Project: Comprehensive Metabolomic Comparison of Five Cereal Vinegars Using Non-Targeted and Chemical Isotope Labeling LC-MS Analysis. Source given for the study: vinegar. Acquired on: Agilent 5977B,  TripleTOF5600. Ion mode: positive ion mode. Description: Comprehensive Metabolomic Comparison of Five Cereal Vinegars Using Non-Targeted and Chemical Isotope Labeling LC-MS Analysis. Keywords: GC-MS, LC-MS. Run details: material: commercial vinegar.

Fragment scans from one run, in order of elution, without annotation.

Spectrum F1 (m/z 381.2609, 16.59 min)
{"masses": [56.0571, 92.0613, 120.0825, 131.0808, 159.0833, 161.0706, 222.1260, 240.0509, 250.1129, 335.0963, 381.2648], "heights": [50, 32, 37, 39, 21, 21, 63, 78, 53, 62, 1000]}

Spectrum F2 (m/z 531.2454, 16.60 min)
{"masses": [70.0710, 84.0484, 120.0812, 144.0985, 160.0620, 173.0586, 237.0712, 242.1337, 253.1552, 291.1597, 291.1726, 302.1460, 333.0804], "heights": [215, 235, 229, 1000, 41, 127, 49, 200, 204, 164, 246, 56, 176]}

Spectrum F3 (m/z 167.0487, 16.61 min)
{"masses": [56.9662, 63.0228, 71.9532, 72.0784, 81.9638, 84.9601, 91.0589, 139.1193], "heights": [134, 35, 320, 188, 120, 1000, 254, 262]}

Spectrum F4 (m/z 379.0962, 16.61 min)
{"masses": [69.0705, 81.0709, 95.0876, 111.0764, 137.1298, 144.1002, 150.9834, 163.1469, 183.0850, 199.0922, 242.0359, 260.0571, 265.1306, 333.0897, 361.1269, 361.2020], "heights": [35, 50, 47, 15, 24, 33, 275, 35, 37, 39, 226, 45, 11, 1000, 39, 13]}

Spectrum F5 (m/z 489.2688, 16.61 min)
{"masses": [70.0667, 70.0717, 72.0814, 86.0991, 120.0824, 166.0847, 173.0280, 183.0993, 197.1267, 199.1788, 233.1534, 245.1241, 263.1343, 263.1495, 264.1505, 279.1659, 383.1782, 425.1925, 471.1364, 471.2283], "heights": [245, 221, 149, 922, 257, 76, 154, 238, 247, 83, 358, 92, 428, 475, 1000, 98, 229, 242, 509, 254]}

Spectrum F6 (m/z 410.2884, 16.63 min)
{"masses": [68.0507, 70.0668, 96.0415, 96.0473, 123.1137, 131.0938, 138.0445, 150.9813, 166.0475, 178.0493, 178.1275, 195.1010, 204.0654, 213.1261, 216.1001, 234.0314, 235.1511, 241.0886, 242.0307, 247.1423, 250.0885, 253.0230, 280.1124, 286.1499, 303.0608, 333.0640, 333.0884, 338.1766, 392.2022, 392.2372, 410.2890], "heights": [31, 54, 59, 162, 25, 17, 18, 65, 20, 30, 20, 32, 22, 33, 45, 46, 23, 12, 59, 48, 48, 48, 38, 64, 26, 42, 194, 14, 15, 60, 1000]}

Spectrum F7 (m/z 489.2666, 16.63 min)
{"masses": [70.0678, 86.0964, 120.0841, 162.1067, 166.0857, 183.1089, 232.1397, 244.0537, 263.1311, 263.1427, 264.1375, 265.1450, 309.1198, 376.1730, 489.2709], "heights": [324, 359, 154, 90, 91, 48, 107, 55, 114, 171, 1000, 515, 124, 68, 389]}

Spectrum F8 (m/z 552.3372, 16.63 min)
{"masses": [70.0716, 72.0821, 86.0941, 116.0697, 137.0597, 189.0982, 197.1050, 202.0835, 222.0710, 229.1581, 230.1207, 260.1380, 296.1982, 324.1896, 409.2786, 437.2686, 534.3035, 552.3369], "heights": [114, 273, 208, 252, 46, 27, 82, 83, 87, 473, 118, 31, 403, 1000, 632, 878, 45, 550]}

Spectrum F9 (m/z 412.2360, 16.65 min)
{"masses": [67.0580, 79.0556, 83.0875, 91.0526, 95.0884, 121.1030, 125.0981, 143.0620, 147.1179, 153.0889, 154.0831, 156.1734, 171.0952, 192.0546, 217.0897, 239.0812, 261.2054, 277.2027, 277.2221, 279.2370, 282.2232, 333.0915, 341.1820, 348.1368, 352.2289, 394.2745], "heights": [173, 188, 128, 269, 206, 232, 315, 337, 171, 261, 175, 484, 737, 390, 104, 327, 455, 352, 938, 1000, 355, 514, 260, 394, 264, 280]}

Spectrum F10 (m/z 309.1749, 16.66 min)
{"masses": [55.0229, 72.0839, 79.0556, 80.0516, 84.0471, 91.0558, 95.0831, 119.0909, 123.0767, 125.1028, 135.0759, 135.1145, 137.0943, 145.0930, 147.1187, 151.1116, 152.1073, 155.0823, 156.0761, 157.0915, 163.0829, 170.1119, 179.1119, 181.0873, 187.1140, 209.1273, 231.1386, 245.1748, 273.1801, 309.1766], "heights": [130, 111, 603, 157, 160, 417, 171, 48, 146, 98, 102, 153, 102, 105, 159, 161, 108, 327, 109, 110, 615, 171, 117, 441, 359, 63, 133, 205, 434, 1000]}

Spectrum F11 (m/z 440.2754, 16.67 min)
{"masses": [69.0727, 70.0670, 71.0527, 86.0974, 99.0436, 116.0681, 116.0762, 150.0941, 166.1191, 172.0718, 184.1335, 188.0835, 192.0565, 194.1151, 196.1002, 209.0773, 212.1278, 229.1463, 229.1576, 289.1068, 297.1697, 297.2159, 307.1860, 308.1180, 325.2040, 325.2185, 343.1581, 343.1775, 422.2622, 440.2765], "heights": [151, 109, 86, 943, 188, 180, 86, 36, 243, 57, 472, 40, 80, 61, 61, 42, 1000, 120, 306, 74, 75, 25, 153, 102, 287, 78, 497, 108, 179, 152]}

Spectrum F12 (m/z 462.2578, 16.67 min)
{"masses": [86.0988, 147.0888, 154.0796, 178.0878, 206.1151, 226.0974, 234.0939, 251.1350, 252.1215, 319.1960, 341.0072, 347.2103, 365.1689, 365.2001, 365.2316, 421.1351, 429.0960, 444.1886, 444.2436, 462.2535], "heights": [9, 12, 15, 16, 34, 11, 7, 11, 109, 108, 9, 13, 9, 186, 7, 15, 30, 5, 10, 1000]}

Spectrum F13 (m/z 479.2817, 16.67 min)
{"masses": [84.0487, 86.0969, 221.1328, 233.0844, 234.0874, 267.1404, 320.1853, 320.2059, 340.1308, 345.1006, 366.1932, 366.2151, 380.2360, 443.1764], "heights": [77, 116, 124, 255, 128, 342, 449, 337, 77, 311, 1000, 160, 326, 176]}

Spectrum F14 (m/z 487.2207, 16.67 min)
{"masses": [70.0680, 84.0474, 86.0974, 120.0757, 166.0874, 197.1241, 217.1392, 259.0782, 263.1368, 267.1462, 322.1530, 322.1761, 325.0955, 441.0621, 469.2218], "heights": [191, 20, 30, 67, 11, 49, 51, 21, 1000, 14, 23, 43, 23, 27, 28]}

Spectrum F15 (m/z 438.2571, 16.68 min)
{"masses": [67.0574, 72.0827, 84.0435, 86.0910, 134.0879, 138.0511, 164.0648, 217.0875, 223.1384, 226.0968, 226.1078, 279.1481, 325.1735, 361.0811, 385.1239, 392.1183, 420.2291, 420.2870, 438.2536], "heights": [22, 17, 25, 12, 8, 31, 51, 10, 30, 80, 95, 56, 271, 13, 39, 106, 110, 14, 1000]}

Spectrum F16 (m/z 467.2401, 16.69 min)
{"masses": [98.9808, 173.0177, 277.2127, 307.0747, 309.2176, 403.2046], "heights": [199, 88, 1000, 117, 117, 670]}

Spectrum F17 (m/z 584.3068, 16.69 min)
{"masses": [70.0644, 70.0708, 110.0777, 120.0794, 197.1326, 201.0514, 211.1413, 213.1269, 229.1518, 239.1313, 263.1362, 263.1517, 322.1606, 340.1425, 360.1942, 426.1385, 566.3087], "heights": [59, 32, 27, 106, 109, 55, 75, 38, 136, 100, 292, 63, 162, 95, 1000, 53, 245]}

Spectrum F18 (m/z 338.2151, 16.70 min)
{"masses": [69.0773, 94.0660, 96.0474, 97.0471, 102.0589, 105.0358, 109.0237, 176.0671, 257.0616, 281.0531, 292.1175, 293.1220], "heights": [209, 243, 246, 247, 169, 171, 87, 444, 536, 420, 1000, 716]}

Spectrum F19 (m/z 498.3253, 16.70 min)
{"masses": [70.0693, 86.0978, 135.1112, 144.1032, 182.0819, 220.0974, 242.0865, 242.1480, 257.1963, 295.1333, 355.2386, 355.2534], "heights": [64, 819, 107, 494, 83, 182, 48, 1000, 147, 210, 461, 173]}

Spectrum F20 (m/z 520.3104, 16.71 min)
{"masses": [120.0840, 167.0601, 282.0630, 349.2196, 349.2395, 369.1413, 449.2371, 474.1767, 502.2233, 520.3071], "heights": [30, 35, 159, 76, 51, 26, 115, 59, 167, 1000]}

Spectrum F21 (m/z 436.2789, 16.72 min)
{"masses": [70.0655, 86.0952, 96.0467, 100.0741, 136.1096, 149.0155, 151.1160, 176.1112, 182.1522, 182.1610, 211.0563, 239.0473, 252.1134, 277.1824, 291.1935, 304.1094, 305.1933, 322.1278, 323.1501, 323.1989, 355.1684, 418.1446, 418.1908, 436.2843], "heights": [62, 103, 181, 148, 86, 339, 182, 147, 425, 150, 54, 114, 59, 585, 189, 65, 65, 66, 233, 133, 209, 151, 681, 1000]}

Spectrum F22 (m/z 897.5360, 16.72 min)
{"masses": [147.0974, 282.1912, 379.2050, 395.2755, 512.3366, 579.3008, 650.3282, 734.4601, 897.5314], "heights": [20, 57, 66, 84, 38, 20, 65, 23, 1000]}

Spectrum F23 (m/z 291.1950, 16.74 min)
{"masses": [77.0407, 79.0567, 84.9608, 91.0558, 101.0613, 127.0527, 128.0605, 139.0570, 149.1051, 150.0104, 172.0826, 177.0498, 180.1022, 189.0458, 201.1316, 203.0858, 246.1029], "heights": [201, 407, 281, 618, 77, 86, 776, 90, 186, 280, 1000, 406, 102, 105, 865, 109, 897]}

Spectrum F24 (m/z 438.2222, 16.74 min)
{"masses": [135.1146, 136.0759, 164.0714, 167.0647, 181.0921, 197.0287, 209.0900, 210.0836, 242.1361, 292.0600, 295.1609, 295.1782, 325.1746, 367.1606, 420.1541, 438.2187], "heights": [40, 121, 1000, 45, 140, 195, 226, 151, 216, 237, 477, 119, 344, 133, 71, 581]}

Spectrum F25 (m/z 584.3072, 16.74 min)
{"masses": [70.0670, 86.0923, 183.1385, 224.0661, 229.1448, 229.1603, 263.1323, 322.1712, 330.2009, 347.0962, 360.1741, 360.1964, 360.2303, 366.1554, 376.2135, 376.2339, 419.1813, 523.0630, 540.2767, 584.3101], "heights": [260, 101, 73, 81, 185, 349, 858, 195, 99, 101, 103, 1000, 206, 208, 842, 105, 111, 62, 189, 131]}

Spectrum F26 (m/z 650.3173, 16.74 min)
{"masses": [86.0944, 116.0679, 120.0810, 183.1605, 205.1009, 279.1215, 279.1408, 300.1078, 334.1865, 338.1428, 367.2066, 392.1644, 503.2208, 632.1880, 650.3190], "heights": [98, 76, 77, 143, 252, 526, 1000, 579, 193, 194, 135, 279, 237, 265, 716]}

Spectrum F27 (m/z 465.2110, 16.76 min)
{"masses": [77.0368, 163.0711, 167.0710, 168.0693, 193.0852, 194.1175, 201.0844, 276.0959, 276.1253, 283.1627, 293.0920, 305.1130, 306.1566, 401.1738, 405.2007, 407.1433, 447.1576], "heights": [87, 337, 1000, 43, 69, 92, 94, 110, 164, 56, 339, 115, 115, 397, 66, 200, 140]}

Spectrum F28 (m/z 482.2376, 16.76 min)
{"masses": [77.0401, 103.0566, 107.0478, 123.0434, 131.0450, 133.0749, 135.0816, 145.0675, 151.0725, 151.0803, 158.0711, 161.0625, 161.0974, 163.0728, 167.0701, 173.0604, 179.0722, 187.0745, 193.0853, 201.0834, 219.1060, 221.1276, 233.1232, 237.1146, 263.1048, 308.1155, 323.1010, 352.1281, 355.1541, 385.9470, 387.1714, 387.1914, 405.1882, 405.2135, 464.1656, 464.2036], "heights": [27, 47, 11, 23, 77, 96, 36, 25, 57, 38, 65, 66, 40, 351, 1000, 82, 28, 28, 303, 15, 77, 15, 32, 48, 67, 73, 56, 78, 362, 61, 194, 20, 333, 42, 45, 67]}

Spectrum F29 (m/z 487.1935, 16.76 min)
{"masses": [72.0844, 144.0596, 239.1432, 247.0589, 263.1408, 294.0906, 344.1391, 362.9890, 397.1518, 427.1571, 427.1794, 472.1521], "heights": [103, 73, 187, 48, 196, 311, 224, 230, 241, 375, 1000, 66]}

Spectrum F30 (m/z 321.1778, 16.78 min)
{"masses": [67.0560, 91.0512, 120.0825, 234.0832, 263.0493, 285.1850], "heights": [379, 588, 845, 472, 1000, 781]}

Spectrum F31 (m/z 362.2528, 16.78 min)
{"masses": [67.0556, 79.0564, 81.0355, 83.0490, 91.0576, 95.0841, 105.0693, 107.0545, 123.0825, 129.0708, 133.1045, 137.0915, 139.0761, 147.1216, 149.0982, 151.0704, 151.1135, 159.1222, 169.0800, 169.0892, 189.1292, 195.1279, 195.1365, 205.1171, 229.1284, 231.1720, 237.1593, 245.1893, 255.1893, 273.1822, 291.1894, 291.2237, 309.2053, 344.1419, 344.1772, 344.2086], "heights": [229, 290, 237, 283, 296, 393, 239, 241, 292, 159, 286, 145, 366, 132, 189, 153, 229, 215, 302, 202, 128, 347, 130, 178, 188, 377, 191, 194, 248, 1000, 975, 212, 382, 230, 173, 173]}

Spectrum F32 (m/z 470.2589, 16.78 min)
{"masses": [69.0708, 86.0948, 96.0411, 103.0594, 110.0721, 120.0828, 121.0852, 121.1054, 166.0828, 167.0811, 171.0972, 176.0803, 177.0892, 192.0585, 204.0734, 212.0858, 221.1003, 222.0988, 222.1124, 236.0695, 237.0800, 249.0924, 249.1071, 250.1047, 327.2123, 362.1788, 363.1801, 424.1469, 452.1809, 470.2630], "heights": [43, 463, 226, 52, 81, 408, 57, 57, 513, 33, 134, 613, 68, 142, 257, 150, 420, 96, 77, 79, 40, 527, 263, 365, 186, 147, 98, 423, 328, 1000]}

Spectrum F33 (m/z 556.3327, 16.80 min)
{"masses": [86.0941, 86.1013, 151.0778, 156.1008, 197.1237, 198.0948, 255.1093, 277.0830, 294.1390, 312.1430, 332.2209, 332.2279, 345.1519, 360.1526, 379.2297, 397.2347, 397.2468, 407.2204, 407.2503, 413.1856, 425.2293, 520.1976, 520.3006, 538.1711], "heights": [166, 133, 176, 179, 252, 50, 57, 179, 61, 190, 131, 392, 200, 136, 489, 143, 1000, 217, 145, 73, 333, 82, 245, 333]}

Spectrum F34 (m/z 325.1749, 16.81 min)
{"masses": [55.0546, 69.0339, 77.0461, 79.0528, 112.0434, 117.0720, 128.0656, 166.0840, 194.0701, 194.0853, 201.0556, 219.1187, 235.0332], "heights": [64, 12, 51, 39, 161, 63, 65, 1000, 141, 541, 62, 86, 67]}

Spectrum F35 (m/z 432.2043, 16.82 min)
{"masses": [86.1028, 120.0789, 197.0743, 244.0945, 265.1250, 269.0586, 335.1379, 396.2540], "heights": [570, 757, 862, 959, 1000, 252, 562, 306]}

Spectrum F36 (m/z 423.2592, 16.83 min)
{"masses": [86.0965, 122.0566, 136.0763, 193.0593, 197.1338, 199.1541, 208.1011, 263.1364, 268.0941, 351.1359, 379.2105, 405.1953], "heights": [1000, 255, 135, 428, 216, 217, 222, 937, 126, 577, 300, 465]}

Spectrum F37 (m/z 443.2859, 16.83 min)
{"masses": [86.0950, 98.0948, 120.0826, 120.0872, 127.0838, 128.1096, 135.0810, 157.0978, 158.0911, 196.0780, 312.1843, 379.1748], "heights": [233, 249, 344, 138, 142, 71, 292, 236, 751, 264, 1000, 490]}

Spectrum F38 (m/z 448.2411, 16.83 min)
{"masses": [86.0953, 167.0711, 170.0835, 172.0558, 187.0940, 333.1683, 402.1415, 407.0952, 430.1789, 430.2184, 448.2426], "heights": [1000, 401, 202, 102, 212, 142, 155, 156, 161, 884, 328]}

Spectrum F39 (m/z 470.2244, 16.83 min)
{"masses": [86.0976, 135.1195, 193.0956, 198.1019, 210.0769, 221.1047, 268.1530, 277.1442, 277.1600, 306.1680, 323.1533, 405.1612, 452.1480, 452.1900, 470.2295], "heights": [31, 19, 69, 47, 192, 25, 108, 28, 83, 29, 446, 33, 35, 35, 1000]}

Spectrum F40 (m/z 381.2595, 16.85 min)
{"masses": [79.0548, 86.0993, 101.0642, 151.0771, 169.0893, 184.1130, 234.1417, 317.1751, 363.1500, 363.1898, 381.2589], "heights": [16, 21, 9, 11, 24, 12, 28, 49, 26, 192, 1000]}
